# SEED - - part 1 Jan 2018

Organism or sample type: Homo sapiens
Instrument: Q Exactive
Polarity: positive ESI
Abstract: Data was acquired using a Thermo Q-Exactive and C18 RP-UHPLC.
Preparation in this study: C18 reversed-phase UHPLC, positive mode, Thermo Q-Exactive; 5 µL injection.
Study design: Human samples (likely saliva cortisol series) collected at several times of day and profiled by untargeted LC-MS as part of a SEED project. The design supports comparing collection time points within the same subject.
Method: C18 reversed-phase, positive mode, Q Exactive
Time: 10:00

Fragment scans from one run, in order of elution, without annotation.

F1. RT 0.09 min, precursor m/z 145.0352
56.965=51
84.960=1000
97.008=61
99.044=56
102.970=281
120.981=159
121.966=46
122.019=765

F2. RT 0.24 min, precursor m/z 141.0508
58.954=97
74.097=1000
75.100=52
82.014=83
100.024=797
113.963=49
114.089=110
117.990=298
118.035=363
136.001=312

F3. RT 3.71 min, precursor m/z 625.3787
70.065=89
84.081=41
89.060=215
152.877=41
625.378=1000

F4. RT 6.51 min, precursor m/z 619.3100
322.136=32
381.730=30
426.503=29
499.359=123
619.309=1000

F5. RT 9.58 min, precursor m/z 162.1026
122.084=38
162.103=1000

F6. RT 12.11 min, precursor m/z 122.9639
56.965=323
70.013=168
79.018=1000
88.023=405

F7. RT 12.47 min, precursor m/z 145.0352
62.929=90
84.960=1000
97.008=56
99.044=64
102.970=282
116.972=57
118.967=72
120.981=144
121.966=536
122.019=705
